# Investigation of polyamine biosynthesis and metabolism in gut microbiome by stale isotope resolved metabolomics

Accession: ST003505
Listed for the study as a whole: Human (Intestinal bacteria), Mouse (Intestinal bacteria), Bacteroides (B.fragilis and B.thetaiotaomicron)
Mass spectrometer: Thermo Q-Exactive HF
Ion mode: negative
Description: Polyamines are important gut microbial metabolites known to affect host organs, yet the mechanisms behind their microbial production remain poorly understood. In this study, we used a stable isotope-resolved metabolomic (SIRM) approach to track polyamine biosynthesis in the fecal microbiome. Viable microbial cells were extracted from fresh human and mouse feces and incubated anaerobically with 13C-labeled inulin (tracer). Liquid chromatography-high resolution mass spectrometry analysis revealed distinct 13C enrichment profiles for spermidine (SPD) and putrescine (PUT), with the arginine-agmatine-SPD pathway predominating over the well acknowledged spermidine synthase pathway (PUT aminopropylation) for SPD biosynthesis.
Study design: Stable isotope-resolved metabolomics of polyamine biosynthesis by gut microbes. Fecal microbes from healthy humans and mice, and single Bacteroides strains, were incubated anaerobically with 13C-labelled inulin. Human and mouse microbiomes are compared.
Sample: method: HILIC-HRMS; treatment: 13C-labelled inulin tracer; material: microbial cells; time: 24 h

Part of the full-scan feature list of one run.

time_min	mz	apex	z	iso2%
4.06	129.053	2.0e6	-	-
4.06	131.033	1.9e6	-	-
4.06	99.006	1.9e6	-	-
4.06	180.064	1.9e6	-	-
4.06	259.106	1.8e6	-	-
4.06	284.159	1.8e6	1	-
4.06	315.165	1.8e6	-	-
4.06	302.170	1.8e6	1	-
4.06	249.133	1.8e6	-	-
4.06	125.033	1.7e6	-	-
4.06	85.027	1.7e6	-	-
4.06	274.138	1.7e6	-	-
4.06	115.074	1.7e6	-	-
4.06	78.966	1.7e6	-	-
4.06	220.127	1.6e6	1	-
4.06	243.035	1.6e6	-	-
4.06	357.211	1.6e6	1	-
4.06	121.038	1.5e6	-	-
4.06	261.122	1.5e6	-	-
4.06	138.054	1.5e6	-	-
4.06	117.053	1.4e6	-	-
4.06	147.043	1.4e6	-	-
4.06	241.071	1.3e6	-	-
4.06	327.132	1.3e6	-	-
4.06	103.038	1.3e6	-	-
4.06	133.009	1.3e6	-	-
4.06	350.169	1.2e6	-	-
4.06	364.196	1.2e6	-	-
4.06	98.022	1.2e6	-	-
4.06	210.086	1.2e6	-	-
4.06	105.072	1.2e6	-	-
4.06	117.994	1.1e6	-	-
4.06	105.977	1.1e6	-	-
4.06	165.998	1.1e6	-	-
4.06	213.086	1.1e6	-	-
4.06	137.033	1.1e6	-	-
4.06	270.144	1.1e6	-	-
4.06	341.180	1.0e6	-	-
4.06	314.170	9.7e5	-	-
4.06	235.074	9.7e5	-	-
4.06	275.101	8.7e5	-	-
4.06	409.206	8.5e5	2	-
4.06	376.183	8.5e5	2	-
4.06	158.080	7.6e5	-	-
4.06	199.106	7.1e5	-	-
4.06	188.069	7.0e5	-	-
4.06	278.112	6.8e5	-	-
4.06	110.938	6.8e5	-	-
4.06	248.077	6.8e5	-	-
4.06	153.064	6.6e5	-	-
4.06	407.190	6.6e5	-	-
4.06	400.216	6.6e5	-	-
4.06	106.075	6.6e5	-	-
4.06	183.075	6.4e5	-	-
4.06	212.102	6.4e5	-	-
4.06	359.190	6.3e5	-	-
4.06	302.148	6.3e5	-	-
4.06	371.227	6.3e5	-	-
4.06	128.051	6.1e5	-	-
4.06	169.096	6.0e5	-	-
4.06	391.282	5.9e5	-	-
4.06	70.028	5.4e5	-	-
4.06	245.094	5.4e5	-	-
4.06	185.091	5.4e5	-	-
4.06	104.999	5.3e5	-	-
4.06	126.055	4.9e5	-	-
4.06	650.382	4.8e5	-	-
4.06	291.096	4.7e5	-	-
4.06	254.111	4.6e5	-	-
4.06	373.206	4.6e5	-	-
4.06	86.022	4.5e5	-	-
4.06	95.023	4.5e5	-	-
4.07	165.073	7.3e6	-	-
4.07	345.175	3.3e6	1	-
4.07	386.659	2.4e6	2	-
4.07	374.169	1.7e6	2	-
4.07	236.098	1.6e6	2	-
4.07	304.149	1.5e6	-	-
4.07	489.231	1.4e6	-	-
4.07	506.233	1.2e6	-	-
4.07	528.278	1.2e6	-	-
4.07	672.330	1.1e6	1	-
4.07	442.227	1.1e6	-	-
4.07	560.801	9.2e5	2	-
4.07	499.249	8.7e5	-	-
4.07	553.226	7.2e5	-	-
4.07	435.185	7.2e5	-	-
4.07	372.210	7.0e5	-	-
4.07	426.232	6.9e5	-	-
4.07	560.271	6.7e5	-	-
4.07	756.386	6.4e5	-	-
4.07	412.217	5.7e5	-	-
4.07	336.154	5.2e5	-	-
4.07	749.344	4.6e5	-	-
4.07	501.242	4.5e5	-	-
4.07	60.991	1.3e7	-	-
4.07	377.690	1.1e6	-	-
4.07	473.203	1.1e6	-	-
4.07	395.201	8.1e5	-	-
4.07	340.682	6.3e5	-	-
